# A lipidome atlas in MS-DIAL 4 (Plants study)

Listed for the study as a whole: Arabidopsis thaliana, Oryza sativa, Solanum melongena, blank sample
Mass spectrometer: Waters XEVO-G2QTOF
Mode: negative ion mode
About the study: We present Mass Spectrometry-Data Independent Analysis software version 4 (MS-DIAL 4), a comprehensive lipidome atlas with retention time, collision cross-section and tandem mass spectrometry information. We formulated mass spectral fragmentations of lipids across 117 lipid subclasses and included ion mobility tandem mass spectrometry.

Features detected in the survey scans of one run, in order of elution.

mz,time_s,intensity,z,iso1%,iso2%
257.820,406,3.0e2,-,-,-
673.483,406,3.0e2,-,-,-
195.817,406,2.6e2,-,-,-
1075.762,406,5.5e2,-,-,-
1105.733,406,5.3e2,-,-,-
1045.767,406,5.1e2,-,-,-
1092.765,406,3.7e2,-,-,-
627.563,406,2.9e2,-,-,-
1444.944,406,3.9e2,-,-,-
1043.758,407,3.9e2,-,-,-
146.963,407,3.0e2,-,-,-
120.060,407,2.8e2,-,-,-
1065.728,407,2.6e2,-,-,-
1077.755,407,5.0e2,-,-,-
144.923,407,3.4e2,-,-,-
1071.768,407,2.9e2,-,-,-
159.980,407,5.8e2,-,-,-
1086.776,407,6.8e2,-,-,-
1033.779,407,4.2e2,-,-,-
123.056,407,3.7e2,-,-,-
1076.761,407,3.5e2,-,-,-
1085.789,408,6.9e2,-,-,-
1070.768,408,6.1e2,-,-,-
697.481,408,5.1e2,-,-,-
142.882,408,2.8e2,-,-,-
937.528,408,5.9e2,-,-,-
148.054,408,3.6e2,-,-,-
199.805,408,2.9e2,-,-,-
231.930,408,4.6e2,-,-,-
106.041,408,4.5e2,-,-,-
134.037,408,2.7e2,-,-,-
1467.934,408,2.5e2,-,-,-
1086.793,408,5.9e2,-,-,-
763.603,408,4.0e2,-,-,-
110.044,409,2.6e2,-,-,-
672.474,409,6.4e2,-,-,-
197.808,409,4.7e2,-,-,-
150.066,409,2.8e2,-,-,-
696.470,409,6.3e2,-,-,-
698.480,409,3.2e2,-,-,-
1443.944,410,5.3e2,-,-,-
673.485,410,3.4e2,-,-,-
856.694,410,2.7e2,-,-,-
231.935,410,3.5e2,-,-,-
127.050,410,4.7e2,-,-,-
134.038,410,3.5e2,-,-,-
137.035,411,3.0e2,-,-,-
870.619,411,2.8e2,-,-,-
691.439,411,5.5e2,1,22,-
257.822,411,4.2e2,-,-,-
889.710,411,2.8e2,-,-,-
123.058,411,4.6e2,-,-,-
734.464,411,2.5e2,-,-,-
694.455,412,4.5e2,-,-,-
144.925,412,3.4e2,-,-,-
199.806,412,2.6e2,-,-,-
159.976,412,6.6e2,-,-,-
106.040,412,5.1e2,-,-,-
130.039,412,2.5e2,-,-,-
672.471,412,6.0e2,-,-,-
871.629,412,2.7e2,-,-,-
231.932,412,5.3e2,1,22,-
1448.953,412,4.3e2,-,-,-
121.040,412,3.0e2,-,-,-
1096.782,412,2.8e2,1,73,-
174.957,413,2.6e2,-,-,-
699.500,413,2.8e2,-,-,-
693.444,413,6.2e2,-,-,-
1132.760,413,2.5e2,-,-,-
1052.769,413,6.9e2,-,-,-
124.054,413,4.2e2,-,-,-
1149.744,413,4.0e2,1,92,-
136.054,414,4.0e2,-,-,-
1060.812,414,3.5e2,-,-,-
182.856,414,3.0e2,-,-,-
1069.763,414,2.6e2,-,-,-
195.813,415,6.8e2,-,-,-
642.319,415,4.7e2,-,-,-
219.845,415,4.5e2,-,-,-
144.882,415,4.2e2,-,-,-
125.034,416,3.5e2,-,-,-
1078.784,416,3.5e2,1,58,27
1059.812,416,6.4e2,-,-,-
695.610,416,5.9e2,1,49,-
106.043,416,4.3e2,-,-,-
122.037,416,3.3e2,-,-,-
673.498,416,2.7e2,-,-,-
1051.771,417,5.7e2,-,-,-
1053.777,417,5.1e2,-,-,-
959.974,417,4.0e2,-,-,-
162.896,417,3.1e2,-,-,-
627.419,417,3.0e2,-,-,-
517.457,417,2.5e2,-,-,-
195.809,417,4.8e2,-,-,-
257.823,417,3.7e2,-,-,-
112.984,417,2.5e2,-,-,-
809.604,418,3.0e2,-,-,-
1175.779,418,2.8e2,-,-,-
144.922,418,4.2e2,-,-,-
142.883,419,5.0e2,-,-,-
